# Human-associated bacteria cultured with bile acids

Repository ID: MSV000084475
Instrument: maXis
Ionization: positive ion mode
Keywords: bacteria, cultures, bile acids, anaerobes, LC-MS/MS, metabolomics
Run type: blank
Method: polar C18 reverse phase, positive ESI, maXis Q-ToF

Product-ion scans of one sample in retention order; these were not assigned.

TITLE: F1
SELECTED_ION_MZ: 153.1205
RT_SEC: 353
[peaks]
96.0640 : 0.08
97.9761 : 0.06
99.0745 : 0.05
111.0751 : 0.09
112.0432 : 0.07
112.0815 : 0.10
118.9615 : 0.06
125.0912 : 0.08
127.0703 : 0.08
135.0726 : 0.12
153.1244 : 1.00

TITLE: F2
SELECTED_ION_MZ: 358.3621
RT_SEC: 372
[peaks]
76.9869 : 0.13
78.9796 : 0.14
80.9311 : 0.10
80.9787 : 0.09
83.0653 : 0.10
90.9590 : 0.10
105.0172 : 0.10
106.0669 : 0.14
115.0374 : 0.09
125.1145 : 0.08
135.0476 : 0.10
142.0648 : 0.10
149.0483 : 0.11
193.0880 : 0.10
221.9223 : 0.08
229.1822 : 0.15
237.2007 : 0.09
259.9002 : 0.12
297.2567 : 0.10
340.3451 : 0.20
356.3467 : 0.15
358.3637 : 1.00

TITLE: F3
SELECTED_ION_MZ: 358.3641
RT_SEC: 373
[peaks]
76.9892 : 0.06
78.9652 : 0.07
88.0593 : 0.05
90.9609 : 0.12
93.0533 : 0.07
101.0254 : 0.06
102.0731 : 0.06
105.0020 : 0.07
113.0260 : 0.05
133.0549 : 0.05
193.0726 : 0.06
195.0912 : 0.04
196.1477 : 0.05
197.0618 : 0.04
221.9279 : 0.06
244.1097 : 0.06
252.0190 : 0.07
336.9175 : 0.04
340.3484 : 0.07
341.3516 : 0.05
356.3467 : 0.07
358.3646 : 1.00

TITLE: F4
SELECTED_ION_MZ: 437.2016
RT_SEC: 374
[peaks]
90.9589 : 1.00
109.0841 : 0.94
142.9525 : 0.60
158.9452 : 0.42
160.9700 : 0.76
179.9770 : 0.58
184.8745 : 0.56
210.1764 : 0.80
213.0028 : 0.84
213.1493 : 0.72
233.0666 : 0.68
234.9218 : 0.76
251.0516 : 0.84
253.9515 : 0.58
386.3079 : 0.56
435.2090 : 0.78

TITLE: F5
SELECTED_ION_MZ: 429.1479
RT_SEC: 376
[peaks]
86.0782 : 0.10
90.9598 : 1.00
122.0143 : 0.10
128.9352 : 0.05
154.9181 : 0.07
158.9505 : 0.49
164.9062 : 0.10
224.8922 : 0.08
239.9422 : 0.12
283.0051 : 0.08
286.3408 : 0.09
290.9800 : 0.07
306.8617 : 0.09
324.2968 : 0.09
341.2270 : 0.08
388.0025 : 0.07
429.1491 : 0.07

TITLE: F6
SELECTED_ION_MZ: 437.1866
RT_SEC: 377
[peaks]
135.0632 : 0.08
140.0556 : 0.09
160.9662 : 0.08
163.9915 : 0.10
213.0449 : 0.06
219.9207 : 0.05
255.0592 : 0.08
303.1148 : 0.09
303.1730 : 0.06
304.8158 : 0.10
308.1743 : 0.10
309.1020 : 0.12
310.9479 : 0.08
327.8006 : 0.12
336.8746 : 0.10
371.1539 : 0.06
376.3536 : 0.05
391.2302 : 0.08
393.3046 : 0.08
403.3187 : 0.06
435.2752 : 0.05
437.1907 : 1.00

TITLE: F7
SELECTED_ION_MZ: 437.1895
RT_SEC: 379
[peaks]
81.0500 : 0.08
158.9610 : 0.06
162.9841 : 0.07
174.9626 : 0.13
190.8455 : 0.05
198.9416 : 0.07
199.0167 : 0.07
209.1092 : 0.11
226.1718 : 0.10
257.0764 : 0.06
262.8681 : 0.08
274.9044 : 0.05
321.8048 : 0.04
345.1915 : 0.10
378.2504 : 0.07
403.3123 : 0.06
403.3424 : 0.06
419.1893 : 0.08
420.0399 : 0.05
434.3117 : 0.06
435.2298 : 0.09
437.1928 : 1.00

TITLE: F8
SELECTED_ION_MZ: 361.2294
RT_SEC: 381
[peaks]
81.0516 : 0.04
90.9590 : 0.48
95.0736 : 0.06
111.0611 : 0.03
158.9503 : 0.17
159.2003 : 0.05
186.1299 : 0.04
226.9373 : 0.06
248.0885 : 0.06
249.1012 : 0.09
273.1392 : 0.03
326.2949 : 0.04
358.3546 : 0.04
361.2276 : 1.00

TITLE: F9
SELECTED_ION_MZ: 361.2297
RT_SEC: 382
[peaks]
81.0516 : 0.03
85.0829 : 0.03
90.9578 : 0.07
110.0859 : 0.03
158.9502 : 0.13
164.9243 : 0.02
226.9502 : 0.07
248.0939 : 0.03
341.3604 : 0.02
361.2302 : 1.00

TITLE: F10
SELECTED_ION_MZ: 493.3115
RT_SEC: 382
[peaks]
90.9599 : 0.01
111.0253 : 0.01
129.9422 : 0.02
141.0392 : 0.02
146.9896 : 0.01
162.9385 : 0.02
186.0729 : 0.01
199.0732 : 0.02
224.8688 : 0.02
232.0813 : 0.01
263.0673 : 0.02
265.0992 : 0.01
277.1327 : 0.02
290.9048 : 0.02
309.8953 : 0.01
319.1441 : 0.01
421.2273 : 0.02
422.2207 : 0.01
437.1884 : 0.01
463.0313 : 0.02
493.3109 : 1.00

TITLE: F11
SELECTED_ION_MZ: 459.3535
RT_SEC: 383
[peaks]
80.9270 : 0.40
84.9389 : 0.47
120.9726 : 0.45
128.9356 : 1.00
184.8725 : 0.35
198.9468 : 0.37
230.9186 : 0.34
255.1143 : 0.22
262.1903 : 0.44
290.0516 : 0.33
296.1279 : 0.37
305.1215 : 0.30
311.2909 : 0.36
364.0173 : 0.37
373.2242 : 0.35
403.1811 : 0.52
411.2354 : 0.27
437.2104 : 0.21

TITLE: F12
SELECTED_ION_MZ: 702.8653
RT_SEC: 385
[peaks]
90.9575 : 0.11
158.9488 : 0.19
183.1234 : 0.07
184.0651 : 0.19
192.9055 : 0.08
201.1575 : 0.06
207.0553 : 0.11
226.9413 : 1.00
227.9524 : 0.07
256.9500 : 0.13
304.9072 : 0.08
345.2359 : 0.07
362.9279 : 0.06
364.9165 : 0.08
398.8674 : 0.08
422.8668 : 0.09
430.9084 : 0.12
437.1875 : 0.17
438.1941 : 0.08
614.8485 : 0.09
636.8116 : 0.06
701.3398 : 0.07

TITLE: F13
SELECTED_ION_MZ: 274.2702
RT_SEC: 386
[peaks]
88.0595 : 0.52
100.0545 : 0.43
102.0750 : 1.00
106.0660 : 0.43
147.0296 : 0.41
149.0051 : 0.40
178.9086 : 0.43
190.1169 : 0.41
235.1065 : 0.41
254.2288 : 0.54
255.2389 : 0.25
256.2551 : 0.46
272.2606 : 0.67

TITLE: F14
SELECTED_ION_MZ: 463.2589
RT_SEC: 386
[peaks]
156.0406 : 0.09
171.0487 : 0.08
184.8798 : 0.08
192.9038 : 0.10
200.9366 : 0.08
215.0548 : 0.12
224.8787 : 0.08
225.0367 : 0.20
262.9070 : 0.06
274.1277 : 0.11
287.2308 : 0.06
353.1458 : 0.08
360.2107 : 0.08
392.1879 : 0.12
394.3314 : 0.08
403.2877 : 0.13
404.2359 : 0.07
405.2268 : 0.14
460.3481 : 0.21
461.2768 : 0.10
461.3316 : 0.12
463.2611 : 1.00

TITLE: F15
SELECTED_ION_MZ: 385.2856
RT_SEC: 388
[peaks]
83.0648 : 0.10
90.9598 : 0.10
135.1006 : 0.09
182.8808 : 0.09
184.8846 : 0.16
195.0500 : 0.06
256.2586 : 0.11
284.1063 : 0.09
295.0123 : 0.07
295.1410 : 0.10
321.1090 : 0.05
323.3224 : 0.07
383.2718 : 0.11
385.2857 : 1.00

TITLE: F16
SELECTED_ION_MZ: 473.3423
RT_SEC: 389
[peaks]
95.0667 : 0.04
107.0357 : 0.07
134.9890 : 0.07
170.9500 : 0.05
200.0222 : 0.05
200.9422 : 0.15
205.0331 : 0.04
302.8719 : 0.07
334.8425 : 0.05
336.9205 : 0.05
369.1949 : 0.04
376.2416 : 0.04
378.1974 : 0.05
405.2361 : 0.04
416.2960 : 0.07
471.3212 : 0.11
473.3423 : 1.00

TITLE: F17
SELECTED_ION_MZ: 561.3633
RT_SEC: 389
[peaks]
90.9596 : 0.27
123.0241 : 0.41
156.9354 : 0.30
174.9434 : 0.25
193.1160 : 0.27
207.0975 : 0.17
211.0032 : 0.35
217.0669 : 0.17
223.1506 : 0.35
226.9451 : 0.24
242.8355 : 0.19
288.1413 : 0.25
317.1084 : 0.17
335.2127 : 0.24
362.9808 : 0.31
379.8389 : 0.36
404.9951 : 0.30
422.8072 : 0.32
427.2089 : 0.20
482.7701 : 0.24
559.1313 : 0.27
559.3856 : 1.00

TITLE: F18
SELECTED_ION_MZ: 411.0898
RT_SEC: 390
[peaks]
80.9340 : 0.09
111.0621 : 0.08
150.9640 : 0.03
162.9332 : 0.08
184.0903 : 0.06
251.1195 : 0.06
265.1365 : 0.03
274.1252 : 0.05
311.2837 : 0.08
409.1668 : 0.07
411.0877 : 1.00

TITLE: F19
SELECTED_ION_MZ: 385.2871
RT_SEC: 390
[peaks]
119.0337 : 0.07
149.0299 : 0.12
184.8748 : 0.14
186.9620 : 0.05
197.0548 : 0.06
205.0347 : 0.05
207.0202 : 0.13
223.0546 : 0.11
224.0512 : 0.06
225.0331 : 0.48
227.0152 : 0.10
238.0024 : 0.05
266.9977 : 0.09
280.1149 : 0.05
281.0355 : 0.03
299.0549 : 0.27
315.1773 : 0.03
385.2878 : 1.00

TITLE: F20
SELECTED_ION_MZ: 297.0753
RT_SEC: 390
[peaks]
90.9576 : 0.67
92.9635 : 0.16
158.9498 : 0.19
169.1029 : 0.13
179.1300 : 0.18
182.8786 : 0.15
184.8755 : 0.69
185.1228 : 0.15
207.0178 : 0.19
218.1270 : 0.14
223.0159 : 0.17
229.0003 : 0.19
248.9767 : 0.25
265.0117 : 0.37
266.9875 : 1.00
268.9903 : 0.13
281.0414 : 1.00
282.2626 : 0.23
283.0221 : 0.88
284.0297 : 0.22
285.0193 : 0.14
286.0191 : 0.16

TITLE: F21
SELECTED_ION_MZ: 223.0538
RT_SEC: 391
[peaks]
114.9307 : 0.14
150.0819 : 0.17
154.0077 : 0.10
164.0953 : 0.17
164.9718 : 0.14
176.9529 : 0.15
179.1049 : 0.14
180.9658 : 0.13
190.9929 : 0.16
191.9848 : 0.14
202.9527 : 0.23
207.0251 : 1.00
208.9967 : 0.27
209.0253 : 0.15
210.0161 : 0.23

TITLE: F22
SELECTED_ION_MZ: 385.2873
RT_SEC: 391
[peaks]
95.0288 : 0.04
151.0113 : 0.07
167.0438 : 0.08
184.8735 : 0.04
195.0861 : 0.03
207.0237 : 0.19
223.0538 : 0.07
225.0341 : 0.56
227.0149 : 0.06
265.0137 : 0.03
266.9887 : 0.07
284.9940 : 0.03
299.0538 : 0.14
339.1436 : 0.03
383.1967 : 0.03
383.2880 : 0.05
385.2870 : 1.00

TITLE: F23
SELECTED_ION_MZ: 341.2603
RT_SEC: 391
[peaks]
95.0674 : 0.06
96.0731 : 0.07
97.0462 : 0.12
111.0632 : 0.15
115.0590 : 0.12
122.0865 : 0.06
135.1049 : 0.05
136.1042 : 0.05
139.0943 : 0.06
184.8798 : 0.06
231.1189 : 0.05
243.0854 : 0.06
251.0720 : 0.04
257.1070 : 0.05
297.3258 : 0.03
304.2996 : 0.06
341.2615 : 1.00

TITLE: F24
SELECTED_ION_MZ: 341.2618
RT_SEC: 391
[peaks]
83.0651 : 0.07
94.0548 : 0.07
95.0688 : 0.10
100.0563 : 0.07
107.0688 : 0.08
109.0858 : 0.07
111.0275 : 0.08
111.0659 : 0.07
113.0922 : 0.05
121.0882 : 0.08
169.0637 : 0.04
204.0522 : 0.05
284.0293 : 0.06
307.1448 : 0.08
319.7168 : 0.08
323.3184 : 0.06
339.3434 : 0.10
341.2627 : 1.00

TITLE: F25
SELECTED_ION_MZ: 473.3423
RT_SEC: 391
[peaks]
92.0032 : 0.04
92.9636 : 0.05
184.8779 : 0.07
200.9399 : 0.21
227.1875 : 0.04
227.9443 : 0.03
238.2160 : 0.05
252.9334 : 0.04
260.2042 : 0.05
273.1378 : 0.04
284.2948 : 0.04
322.8487 : 0.03
416.3020 : 0.03
467.7957 : 0.04
471.3547 : 0.04
473.3448 : 1.00

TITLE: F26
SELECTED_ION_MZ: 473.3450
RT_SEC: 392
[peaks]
90.9579 : 0.04
128.9357 : 0.05
132.9480 : 0.03
134.9867 : 0.05
147.9877 : 0.04
158.9531 : 0.06
174.1207 : 0.06
180.8866 : 0.05
200.9396 : 0.28
226.8641 : 0.04
227.1882 : 0.04
264.1121 : 0.05
359.1392 : 0.05
373.2057 : 0.03
415.2966 : 0.04
428.4199 : 0.04
468.7495 : 0.03
469.2944 : 0.03
471.3471 : 0.05
473.3426 : 1.00

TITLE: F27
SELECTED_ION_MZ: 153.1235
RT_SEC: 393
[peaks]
96.0617 : 0.13
98.0668 : 0.05
111.0770 : 0.06
113.0906 : 0.07
125.0893 : 0.11
151.1045 : 0.10
153.1264 : 1.00

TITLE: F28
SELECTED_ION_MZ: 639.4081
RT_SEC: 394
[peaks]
122.9299 : 0.09
128.9406 : 0.09
129.9515 : 0.07
158.9534 : 0.07
183.0631 : 0.07
197.1399 : 0.08
216.9625 : 0.10
227.1546 : 0.07
227.9629 : 0.07
233.0076 : 0.07
237.1425 : 0.11
264.2638 : 0.06
317.2377 : 0.07
374.9005 : 0.06
389.2324 : 0.10
432.8459 : 0.07
504.8868 : 0.08
510.1064 : 0.07
602.8654 : 0.08
607.8906 : 0.08
637.1038 : 0.09
639.4140 : 1.00

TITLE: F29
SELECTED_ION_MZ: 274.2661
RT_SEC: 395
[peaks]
88.0555 : 0.09
139.1234 : 0.10
185.0609 : 0.05
190.8885 : 0.06
193.1073 : 0.06
203.8881 : 0.04
227.0981 : 0.05
230.2216 : 0.09
254.2302 : 0.08
255.2452 : 0.06
256.2492 : 0.10
272.1806 : 0.08
274.2677 : 1.00

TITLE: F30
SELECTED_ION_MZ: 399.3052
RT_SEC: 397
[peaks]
113.0432 : 0.07
128.9372 : 0.11
162.9837 : 0.06
204.0695 : 0.05
397.2847 : 0.20
399.3047 : 1.00

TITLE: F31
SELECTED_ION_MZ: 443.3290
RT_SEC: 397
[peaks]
128.9392 : 0.10
184.1871 : 0.05
213.1669 : 0.03
214.9883 : 0.02
215.0764 : 0.03
237.0990 : 0.05
244.1172 : 0.02
315.2036 : 0.04
360.1162 : 0.02
370.3058 : 0.03
375.2401 : 0.03
377.2254 : 0.03
387.1814 : 0.04
440.4255 : 0.03
441.3107 : 0.09
441.4540 : 0.03
443.3286 : 1.00

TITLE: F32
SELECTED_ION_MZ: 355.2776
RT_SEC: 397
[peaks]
80.9815 : 0.06
81.9799 : 0.09
94.9968 : 0.10
97.0273 : 0.09
104.0084 : 0.08
107.0322 : 0.05
117.0200 : 0.05
128.9356 : 0.07
131.0372 : 0.06
133.0549 : 0.21
151.0647 : 0.09
153.0916 : 0.10
158.9580 : 0.10
163.0655 : 0.08
164.9212 : 0.07
172.1006 : 0.06
203.1400 : 0.09
204.0809 : 0.08
259.2419 : 0.08
310.2970 : 0.06
338.3282 : 0.13
355.2760 : 1.00

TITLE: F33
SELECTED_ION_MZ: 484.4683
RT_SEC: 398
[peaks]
80.9286 : 0.09
81.0514 : 0.06
85.0835 : 0.05
88.0576 : 0.06
102.0719 : 0.13
128.9402 : 0.10
180.0904 : 0.06
184.8882 : 0.09
194.1082 : 0.09
225.9927 : 0.06
228.2224 : 0.96
229.2305 : 0.19
230.2316 : 0.05
246.2401 : 0.10
255.2239 : 0.42
256.2476 : 0.19
257.2570 : 0.07
283.2528 : 1.00
285.2960 : 0.06
302.3188 : 0.08
482.2529 : 0.10
484.4706 : 0.69

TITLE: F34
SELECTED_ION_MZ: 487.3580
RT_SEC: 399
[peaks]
83.0641 : 0.02
88.0572 : 0.04
103.0771 : 0.02
109.0836 : 0.04
123.1018 : 0.02
184.8751 : 0.02
200.1938 : 0.04
228.2223 : 0.23
229.2247 : 0.10
253.8537 : 0.02
255.2268 : 0.04
256.2248 : 0.02
256.2571 : 0.03
283.2075 : 0.02
283.2542 : 0.15
284.2621 : 0.08
308.2616 : 0.02
311.2892 : 0.03
484.4709 : 0.09
485.3514 : 0.02
485.4750 : 0.05
487.3585 : 1.00

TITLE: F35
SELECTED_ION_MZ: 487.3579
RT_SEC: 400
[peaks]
85.0821 : 0.01
90.9555 : 0.01
102.0744 : 0.02
104.9773 : 0.01
123.0276 : 0.01
128.9395 : 0.01
130.1430 : 0.01
159.1377 : 0.01
228.2207 : 0.10
229.2218 : 0.04
256.2537 : 0.04
262.8567 : 0.01
283.2522 : 0.08
284.2545 : 0.02
311.2905 : 0.01
359.2491 : 0.02
420.3090 : 0.01
431.3314 : 0.01
484.4690 : 0.07
485.3476 : 0.01
485.4793 : 0.02
487.3576 : 1.00

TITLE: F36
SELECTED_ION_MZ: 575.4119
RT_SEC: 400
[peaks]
137.1185 : 0.02
140.0529 : 0.02
156.9774 : 0.02
158.9517 : 0.05
164.9995 : 0.02
169.0577 : 0.03
170.9258 : 0.02
174.9397 : 0.02
184.8762 : 0.06
190.9300 : 0.02
200.9397 : 0.03
286.9228 : 0.02
305.1315 : 0.02
325.0472 : 0.02
392.3899 : 0.03
409.9607 : 0.02
437.2581 : 0.03
476.8835 : 0.02
567.0878 : 0.02
573.1560 : 0.03
573.3989 : 0.03
575.4111 : 1.00

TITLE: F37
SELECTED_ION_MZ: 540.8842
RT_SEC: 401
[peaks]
90.9579 : 0.05
158.9505 : 0.08
184.8764 : 0.04
200.9413 : 1.00
202.8889 : 0.04
224.8752 : 0.05
226.0389 : 0.05
226.9543 : 0.05
256.2529 : 0.17
271.0103 : 0.04
282.2771 : 0.06
284.2934 : 0.09
293.1432 : 0.05
299.0652 : 0.06
311.0060 : 0.05
311.2819 : 0.12
311.3204 : 0.05
316.1683 : 0.04
359.0871 : 0.04
372.3477 : 0.04
478.3113 : 0.06
503.3446 : 0.04

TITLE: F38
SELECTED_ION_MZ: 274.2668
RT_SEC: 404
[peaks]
84.0215 : 0.07
88.0560 : 0.12
102.0740 : 0.06
105.0445 : 0.06
106.0701 : 0.11
162.1183 : 0.06
175.0850 : 0.04
191.1115 : 0.06
217.1488 : 0.06
230.2463 : 0.06
254.2393 : 0.10
256.2597 : 0.06
271.3097 : 0.06
272.2503 : 0.10
272.3028 : 0.04
274.2653 : 1.00

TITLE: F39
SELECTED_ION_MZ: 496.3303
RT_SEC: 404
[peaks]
83.0450 : 0.19
90.9575 : 0.80
91.9598 : 0.10
158.9500 : 0.53
184.8831 : 0.14
194.1091 : 0.07
226.9418 : 1.00
240.2600 : 0.07
246.9823 : 0.10
282.8262 : 0.07
284.2617 : 0.08
285.2604 : 0.07
297.1066 : 0.07
311.2860 : 0.07
346.7860 : 0.10
356.8712 : 0.09
375.2906 : 0.07
380.9309 : 0.11
428.2946 : 0.09
462.2800 : 0.08
464.7344 : 0.16
496.3269 : 0.78

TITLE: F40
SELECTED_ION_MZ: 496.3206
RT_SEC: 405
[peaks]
83.0435 : 0.11
84.0463 : 0.07
90.9583 : 0.38
148.0771 : 0.06
158.9505 : 0.74
162.8909 : 0.05
211.0860 : 0.05
212.2312 : 0.05
226.2275 : 0.05
226.8624 : 0.11
226.9418 : 1.00
227.9426 : 0.04
287.1401 : 0.05
311.8205 : 0.07
344.7885 : 0.07
347.7755 : 0.05
358.1490 : 0.04
401.3083 : 0.05
459.1511 : 0.05
493.3139 : 0.05
494.3204 : 0.08
496.3243 : 0.17

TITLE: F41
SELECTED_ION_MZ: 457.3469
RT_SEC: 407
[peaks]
95.0690 : 0.07
121.0845 : 0.06
127.0958 : 0.07
139.0966 : 0.07
150.0758 : 0.08
184.8784 : 0.29
185.1550 : 0.06
212.1908 : 0.06
227.1839 : 0.05
242.2375 : 0.07
242.9776 : 0.06
252.8715 : 0.08
317.2168 : 0.05
329.1339 : 0.06
347.2033 : 0.08
393.2057 : 0.05
455.3469 : 0.06
457.3426 : 1.00

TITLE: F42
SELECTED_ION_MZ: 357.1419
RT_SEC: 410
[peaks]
85.0807 : 0.06
96.9809 : 0.12
101.0243 : 0.10
103.0057 : 0.06
109.0140 : 0.06
129.0496 : 0.08
133.0877 : 0.07
147.0727 : 0.08
190.9537 : 0.06
208.1311 : 0.07
235.0718 : 0.06
285.0004 : 0.06
287.0442 : 0.07
287.1978 : 0.06
296.2925 : 0.08
297.2517 : 0.06
315.1678 : 0.06
340.3472 : 0.06
341.2003 : 0.06
355.2397 : 0.10
355.2762 : 1.00
357.1422 : 0.08

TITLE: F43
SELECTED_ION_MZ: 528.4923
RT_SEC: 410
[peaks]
90.9571 : 0.08
112.0668 : 0.10
128.9412 : 0.10
158.9528 : 0.22
184.8550 : 0.09
191.0200 : 0.13
217.1134 : 0.10
226.9362 : 0.15
256.2607 : 0.10
283.2593 : 1.00
284.2575 : 0.13
311.2926 : 0.16
357.1479 : 0.09
461.2835 : 0.09
525.2943 : 0.09
525.3464 : 0.34
525.8015 : 0.10
525.8532 : 0.14
526.3461 : 0.08
526.5093 : 0.16
526.5736 : 0.10
526.7361 : 0.12

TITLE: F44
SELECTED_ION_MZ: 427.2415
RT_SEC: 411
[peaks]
85.0469 : 0.06
90.9580 : 0.60
158.9492 : 1.00
160.9315 : 0.04
179.1296 : 0.05
186.8812 : 0.05
205.1434 : 0.05
226.9429 : 0.18
246.1806 : 0.07
301.1290 : 0.10
301.2779 : 0.09
315.1294 : 0.05
319.2820 : 0.05
358.1476 : 0.05
381.2252 : 0.05
424.2699 : 0.06
424.3872 : 0.06

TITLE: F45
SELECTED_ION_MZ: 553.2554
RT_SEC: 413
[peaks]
90.9606 : 0.09
109.0852 : 0.05
119.0668 : 0.04
128.9409 : 0.05
135.0480 : 0.05
177.1208 : 0.04
200.9373 : 0.05
225.0288 : 0.04
226.9408 : 0.09
266.1700 : 0.05
297.2132 : 0.06
347.0951 : 0.04
393.2057 : 0.04
419.1752 : 0.08
420.1711 : 0.05
483.3055 : 0.04
485.1149 : 0.06
522.2726 : 0.04
523.3230 : 0.05
550.6319 : 0.30
551.6381 : 0.10
553.2601 : 1.00

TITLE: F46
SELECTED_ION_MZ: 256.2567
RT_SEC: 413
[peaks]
81.0495 : 0.09
88.0562 : 0.20
89.0623 : 0.09
90.0144 : 0.06
102.0735 : 0.07
130.1051 : 0.05
142.0903 : 0.07
148.0710 : 0.09
149.1119 : 0.08
158.1402 : 0.10
160.0634 : 0.05
168.1294 : 0.05
176.0580 : 0.09
239.1166 : 0.08
254.1520 : 0.11
256.2558 : 1.00

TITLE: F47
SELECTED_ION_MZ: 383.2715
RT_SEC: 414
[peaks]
139.0934 : 0.09
165.0830 : 0.06
184.8699 : 0.04
252.1666 : 0.06
291.1013 : 0.06
366.2053 : 0.07
383.2717 : 1.00

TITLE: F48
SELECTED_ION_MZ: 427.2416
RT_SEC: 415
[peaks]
81.0554 : 0.11
90.9585 : 1.00
156.0053 : 0.06
158.9503 : 0.60
189.0018 : 0.07
226.8619 : 0.05
226.9410 : 0.56
237.1009 : 0.08
242.8435 : 0.06
301.1324 : 0.26
306.1805 : 0.05
315.1134 : 0.16
316.1177 : 0.05
319.1444 : 0.09
319.2931 : 0.08
357.1366 : 0.10
358.1525 : 0.05
369.2007 : 0.05
425.2136 : 0.06
425.2849 : 0.21
425.3234 : 0.09
427.2442 : 0.07

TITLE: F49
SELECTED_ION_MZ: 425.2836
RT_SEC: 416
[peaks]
158.9494 : 0.23
185.8823 : 0.13
189.0056 : 0.26
200.1211 : 0.22
222.9752 : 0.18
240.9157 : 0.27
241.9243 : 0.17
242.8361 : 0.35
247.2413 : 0.22
290.1432 : 0.22
315.1097 : 0.72
316.1154 : 0.16
320.1465 : 0.17
359.1357 : 0.38
377.2371 : 0.28
391.2954 : 0.22
406.3315 : 0.25
422.2729 : 0.21
423.1942 : 0.26
425.2864 : 1.00

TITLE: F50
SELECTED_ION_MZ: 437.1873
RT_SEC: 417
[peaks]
85.0805 : 0.04
109.0821 : 0.03
123.0202 : 0.04
137.0381 : 0.04
157.0639 : 0.03
163.0574 : 0.04
173.0118 : 0.06
184.8770 : 0.21
185.8785 : 0.03
199.9799 : 0.03
252.8637 : 0.17
279.2265 : 0.03
300.9613 : 0.03
303.1098 : 0.10
329.1377 : 0.04
367.1206 : 0.03
371.1476 : 0.03
395.0189 : 0.06
423.4338 : 0.04
434.1717 : 0.03
435.2249 : 0.06
437.1892 : 1.00

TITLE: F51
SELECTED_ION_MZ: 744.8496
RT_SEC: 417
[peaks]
90.9549 : 0.07
200.9415 : 1.00
226.9409 : 0.08
236.1221 : 0.07
264.9189 : 0.11
272.1440 : 0.09
310.9209 : 0.13
326.8663 : 0.07
334.8795 : 0.11
336.9221 : 0.77
337.0116 : 0.08
358.8366 : 0.09
402.9441 : 0.07
404.9046 : 0.11
430.9024 : 0.07
499.1479 : 0.09
505.2233 : 0.07
608.9874 : 0.06
615.2934 : 0.08
670.4854 : 0.09
685.4897 : 0.11
695.5240 : 0.08

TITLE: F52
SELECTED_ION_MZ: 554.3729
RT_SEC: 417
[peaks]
83.0408 : 0.14
158.9496 : 0.19
181.0706 : 0.16
196.0824 : 0.13
212.2263 : 0.16
216.9086 : 0.18
226.9418 : 0.44
242.8775 : 0.14
284.8168 : 0.16
284.9963 : 0.13
295.1032 : 0.15
352.8865 : 0.14
383.1813 : 0.13
419.1894 : 0.16
478.9230 : 0.17
483.2657 : 0.18
493.2735 : 0.17
550.6426 : 0.13
551.6299 : 0.59
552.3551 : 0.12
552.6369 : 0.12
554.3671 : 1.00

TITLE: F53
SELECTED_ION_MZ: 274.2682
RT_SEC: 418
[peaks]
86.0840 : 0.03
88.0562 : 0.10
100.0591 : 0.08
102.0682 : 0.07
106.0672 : 0.09
150.0898 : 0.03
164.1391 : 0.03
187.0739 : 0.04
188.2147 : 0.04
215.0978 : 0.03
230.2398 : 0.11
234.0990 : 0.02
236.1501 : 0.03
254.2388 : 0.16
255.1128 : 0.02
256.2523 : 0.27
257.2587 : 0.07
274.2650 : 1.00

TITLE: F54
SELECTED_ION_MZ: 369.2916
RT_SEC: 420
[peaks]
83.0397 : 0.04
88.0581 : 0.05
98.0876 : 0.04
121.0478 : 0.03
131.0706 : 0.06
149.0316 : 0.06
162.9798 : 0.05
175.0213 : 0.04
184.8729 : 0.09
185.8797 : 0.06
187.1758 : 0.05
221.0614 : 0.04
226.9445 : 0.05
242.0373 : 0.03
253.8743 : 0.06
258.1126 : 0.03
280.1487 : 0.05
309.1266 : 0.03
367.1496 : 0.04
367.2863 : 0.08
369.2917 : 1.00

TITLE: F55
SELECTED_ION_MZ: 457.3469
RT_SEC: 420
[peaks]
90.9570 : 0.03
121.0822 : 0.03
135.0647 : 0.04
184.8784 : 0.25
189.0099 : 0.03
196.0071 : 0.03
212.1862 : 0.03
216.7688 : 0.04
223.0838 : 0.03
228.2161 : 0.03
240.2270 : 0.03
252.8684 : 0.04
255.0491 : 0.03
261.1241 : 0.03
301.1039 : 0.03
375.2149 : 0.05
401.3013 : 0.03
411.2525 : 0.03
415.1254 : 0.04
454.4448 : 0.03
455.2764 : 0.06
457.3507 : 1.00

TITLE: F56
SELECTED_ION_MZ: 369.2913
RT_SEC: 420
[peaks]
88.0584 : 0.13
107.0677 : 0.10
128.0882 : 0.11
128.9385 : 0.15
161.1146 : 0.07
162.9839 : 0.09
169.0063 : 0.08
182.1774 : 0.08
183.1565 : 0.08
184.8759 : 0.42
192.1466 : 0.09
252.8682 : 0.09
266.9862 : 0.09
267.9955 : 0.12
283.2576 : 0.08
285.0257 : 0.08
289.1143 : 0.08
299.0440 : 0.10
301.1998 : 0.09
319.6863 : 0.14
349.1573 : 0.10
369.2933 : 1.00

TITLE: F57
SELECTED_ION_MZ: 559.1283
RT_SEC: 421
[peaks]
90.9557 : 0.04
107.0704 : 0.01
123.0247 : 0.01
126.0359 : 0.01
128.9382 : 0.03
158.9498 : 0.04
209.1167 : 0.01
216.9073 : 0.01
221.0706 : 0.01
225.0327 : 0.02
284.9968 : 0.02
285.9936 : 0.01
301.0517 : 0.01
311.2776 : 0.02
312.2842 : 0.01
331.1055 : 0.01
332.8218 : 0.01
357.0505 : 0.03
357.1425 : 0.02
538.8534 : 0.01
556.5224 : 0.02
559.1279 : 1.00
